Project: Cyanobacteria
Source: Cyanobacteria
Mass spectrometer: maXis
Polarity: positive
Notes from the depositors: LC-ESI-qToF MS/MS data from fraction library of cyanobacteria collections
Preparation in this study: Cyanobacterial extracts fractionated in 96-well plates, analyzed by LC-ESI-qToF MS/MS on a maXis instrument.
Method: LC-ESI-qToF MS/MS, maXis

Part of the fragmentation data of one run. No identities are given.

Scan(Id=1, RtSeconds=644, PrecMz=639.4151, peaks={158.961: 173, 226.953: 248, 263.160: 96, 367.229: 96, 369.245: 105, 370.918: 96, 430.898: 92, 472.896: 94, 501.353: 100, 550.767: 94, 569.317: 269, 569.357: 109, 599.508: 100, 603.347: 113, 620.923: 102, 636.393: 102, 637.409: 164, 639.409: 1000})

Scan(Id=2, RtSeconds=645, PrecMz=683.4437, peaks={226.949: 171, 231.144: 58, 247.127: 51, 354.204: 56, 362.927: 67, 389.856: 58, 462.857: 67, 485.189: 56, 487.063: 61, 613.319: 67, 614.339: 62, 640.264: 100, 641.265: 94, 642.271: 54, 664.451: 54, 680.417: 67, 680.462: 68, 683.435: 1000})

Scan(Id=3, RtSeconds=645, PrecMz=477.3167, peaks={173.136: 514, 217.114: 595, 229.238: 716, 256.300: 541, 270.315: 703, 332.674: 473, 338.156: 595, 339.064: 730, 344.883: 757, 361.867: 473, 413.267: 541, 433.270: 649, 442.260: 690, 453.888: 622, 462.489: 500, 464.349: 514, 475.284: 1000, 475.345: 500})

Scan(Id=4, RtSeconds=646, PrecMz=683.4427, peaks={158.963: 153, 183.088: 73, 206.085: 68, 211.046: 70, 214.116: 75, 226.952: 101, 248.958: 123, 289.176: 76, 327.067: 70, 346.245: 68, 362.928: 98, 443.899: 85, 503.406: 71, 597.317: 70, 637.469: 75, 642.262: 71, 680.399: 73, 683.436: 1000})

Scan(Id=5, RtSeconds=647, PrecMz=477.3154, peaks={137.141: 229, 171.079: 251, 205.046: 218, 208.932: 201, 226.256: 251, 226.945: 218, 257.266: 240, 270.978: 397, 271.127: 268, 306.897: 212, 315.121: 352, 337.147: 307, 459.277: 374, 459.310: 251, 474.330: 207, 475.189: 240, 475.295: 380, 477.309: 1000})

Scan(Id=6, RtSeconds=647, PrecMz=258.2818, peaks={231.110: 234, 256.255: 234, 256.290: 198, 258.278: 1000})

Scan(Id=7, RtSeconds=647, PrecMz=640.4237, peaks={201.966: 160, 225.105: 156, 230.923: 163, 250.143: 143, 333.197: 163, 350.081: 163, 370.793: 147, 434.933: 160, 483.275: 147, 571.578: 163, 572.473: 163, 583.541: 166, 597.382: 147, 608.357: 166, 637.407: 208, 637.479: 166, 638.677: 166, 640.415: 1000})

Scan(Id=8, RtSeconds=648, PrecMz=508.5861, peaks={94.071: 77, 184.923: 61, 200.100: 74, 238.908: 85, 256.252: 82, 270.313: 65, 284.285: 74, 301.178: 65, 327.199: 74, 381.196: 61, 433.394: 65, 437.227: 62, 441.294: 244, 443.307: 61, 469.328: 76, 505.326: 62, 506.582: 104, 508.580: 1000})

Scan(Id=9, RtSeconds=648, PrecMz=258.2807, peaks={232.170: 157, 240.156: 124, 256.258: 157, 256.300: 144, 258.278: 1000})

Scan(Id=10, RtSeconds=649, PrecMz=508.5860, peaks={169.006: 174, 200.103: 191, 226.952: 357, 227.203: 204, 228.102: 196, 241.064: 196, 252.199: 174, 304.944: 174, 304.975: 191, 352.389: 179, 369.207: 191, 438.240: 204, 438.305: 204, 441.298: 1000, 469.319: 332, 471.288: 179, 491.227: 183, 506.577: 328})

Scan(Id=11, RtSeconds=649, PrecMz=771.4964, peaks={133.085: 119, 158.961: 312, 226.951: 987, 237.164: 110, 347.980: 133, 362.930: 265, 371.126: 100, 430.913: 415, 461.779: 112, 498.901: 125, 500.904: 167, 566.884: 153, 628.431: 112, 634.878: 218, 693.418: 129, 767.518: 191, 769.466: 140, 771.489: 1000})

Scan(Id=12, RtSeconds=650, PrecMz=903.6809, peaks={158.962: 147, 226.952: 529, 265.959: 115, 294.925: 115, 294.952: 123, 343.856: 98, 362.927: 123, 430.920: 238, 441.297: 1000, 442.296: 482, 485.362: 108, 494.577: 113, 498.895: 189, 566.898: 146, 567.909: 108, 634.881: 244, 770.847: 117, 901.537: 117})

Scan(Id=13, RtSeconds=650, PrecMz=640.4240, peaks={54.959: 196, 130.999: 252, 158.963: 365, 171.063: 265, 223.123: 200, 255.147: 200, 260.125: 200, 264.923: 191, 401.930: 313, 442.871: 217, 456.312: 204, 523.815: 209, 570.320: 448, 570.380: 196, 637.376: 257, 637.639: 196, 638.660: 352, 640.429: 1000})

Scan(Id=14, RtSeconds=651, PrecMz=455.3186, peaks={184.892: 325, 209.775: 260, 216.920: 266, 244.085: 284, 252.875: 373, 269.167: 302, 289.152: 302, 320.870: 379, 321.872: 455, 349.175: 266, 385.173: 467, 385.248: 337, 413.308: 296, 436.049: 272, 452.209: 308, 453.229: 402, 453.290: 367, 453.780: 1000})

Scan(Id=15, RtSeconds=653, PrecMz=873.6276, peaks={159.039: 109, 216.917: 95, 226.949: 622, 265.963: 145, 362.926: 103, 427.283: 99, 438.503: 251, 439.507: 127, 441.291: 1000, 442.298: 449, 443.326: 109, 455.310: 521, 456.322: 162, 566.893: 160, 634.885: 113, 673.888: 109, 830.291: 107, 870.580: 135})

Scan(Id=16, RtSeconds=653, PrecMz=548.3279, peaks={130.053: 688, 149.131: 727, 165.127: 1000, 177.105: 598, 244.078: 831, 247.208: 727, 253.877: 623, 256.258: 663, 268.289: 598, 362.920: 623, 377.142: 715, 465.232: 611, 479.929: 663, 481.260: 844, 483.250: 675, 506.414: 636, 529.369: 844, 545.406: 715})

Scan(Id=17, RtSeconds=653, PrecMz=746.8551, peaks={175.137: 20, 226.951: 65, 430.915: 23, 494.566: 22, 693.345: 33, 694.345: 21, 709.380: 1000, 710.384: 408, 711.378: 200, 743.407: 23, 744.824: 23, 746.845: 66})

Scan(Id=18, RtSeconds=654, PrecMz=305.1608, peaks={171.120: 46, 178.979: 58, 211.106: 60, 232.067: 43, 235.173: 44, 254.229: 44, 303.062: 44, 303.136: 88, 303.184: 39, 305.156: 1000})

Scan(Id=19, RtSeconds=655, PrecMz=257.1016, peaks={120.986: 1000, 171.094: 780, 186.964: 880, 187.059: 820, 189.087: 760})

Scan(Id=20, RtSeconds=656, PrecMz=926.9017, peaks={158.966: 88, 184.891: 34, 200.962: 37, 226.950: 127, 265.959: 69, 294.934: 41, 297.201: 35, 320.862: 38, 345.240: 35, 362.926: 36, 396.337: 34, 445.340: 37, 494.563: 1000, 495.565: 377, 496.574: 115, 508.568: 52, 906.840: 36, 923.033: 87})

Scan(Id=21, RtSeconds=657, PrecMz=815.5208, peaks={101.057: 93, 132.984: 82, 216.919: 85, 226.949: 142, 266.126: 84, 278.181: 87, 325.011: 93, 379.930: 84, 405.140: 84, 442.285: 87, 446.872: 98, 455.314: 144, 599.299: 89, 648.439: 93, 676.432: 85, 685.927: 109, 746.430: 85, 815.516: 1000})

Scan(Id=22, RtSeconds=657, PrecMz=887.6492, peaks={133.025: 62, 216.921: 64, 217.117: 73, 221.977: 63, 226.951: 156, 246.061: 63, 339.221: 63, 353.402: 69, 362.928: 123, 455.312: 1000, 456.314: 260, 456.367: 73, 462.985: 67, 466.529: 84, 494.566: 125, 547.475: 67, 712.386: 66, 731.751: 67})

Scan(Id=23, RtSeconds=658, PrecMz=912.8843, peaks={226.948: 279, 438.507: 92, 441.398: 96, 457.307: 102, 480.546: 301, 481.546: 220, 482.579: 108, 494.563: 1000, 495.569: 678, 522.587: 110, 523.595: 136, 539.480: 153, 605.890: 94, 608.420: 98, 636.880: 92, 665.461: 94, 720.473: 94, 909.625: 120})

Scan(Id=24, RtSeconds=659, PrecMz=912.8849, peaks={127.079: 95, 158.961: 76, 200.956: 85, 226.948: 77, 228.954: 82, 230.961: 95, 265.968: 118, 430.908: 101, 456.848: 95, 466.468: 77, 480.551: 155, 481.546: 115, 494.560: 1000, 495.564: 583, 496.567: 162, 741.896: 93, 846.911: 96, 847.508: 84})

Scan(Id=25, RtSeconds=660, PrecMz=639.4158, peaks={171.068: 76, 206.082: 79, 223.078: 82, 223.215: 67, 226.950: 101, 282.316: 69, 362.922: 73, 363.933: 70, 435.929: 81, 468.332: 86, 477.390: 81, 519.709: 88, 553.276: 67, 569.319: 179, 570.324: 131, 595.431: 113, 637.385: 82, 639.407: 1000})

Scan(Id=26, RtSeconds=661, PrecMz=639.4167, peaks={108.084: 73, 158.964: 104, 174.057: 77, 209.096: 73, 226.948: 86, 247.140: 77, 268.963: 62, 283.328: 68, 291.205: 60, 303.213: 74, 347.213: 82, 348.189: 70, 362.940: 69, 545.342: 61, 569.312: 120, 608.766: 60, 637.375: 146, 639.410: 1000})

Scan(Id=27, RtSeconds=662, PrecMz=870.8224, peaks={158.962: 158, 215.096: 104, 222.117: 91, 226.951: 673, 341.183: 87, 362.933: 93, 362.971: 86, 430.916: 223, 438.500: 606, 439.507: 188, 441.296: 407, 442.303: 286, 443.303: 113, 455.314: 1000, 456.311: 191, 464.830: 86, 641.391: 117, 867.548: 87})

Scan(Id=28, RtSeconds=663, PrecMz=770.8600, peaks={122.099: 116, 158.963: 109, 185.904: 114, 216.926: 128, 226.951: 1000, 250.080: 107, 294.941: 111, 362.926: 193, 363.239: 104, 430.906: 515, 469.923: 116, 498.898: 559, 551.324: 116, 566.890: 195, 634.871: 258, 649.418: 111, 744.491: 144, 766.537: 130})

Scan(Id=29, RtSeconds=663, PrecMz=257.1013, peaks={184.118: 90, 189.087: 81, 211.129: 94, 255.125: 90, 257.099: 1000})

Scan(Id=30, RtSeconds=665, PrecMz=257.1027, peaks={114.996: 50, 116.938: 50, 129.984: 75, 130.087: 55, 133.080: 44, 133.980: 47, 185.034: 51, 185.888: 49, 187.057: 53, 190.901: 40, 207.195: 68, 209.150: 44, 213.162: 53, 214.116: 53, 239.158: 56, 255.159: 47, 255.191: 144, 257.099: 1000})
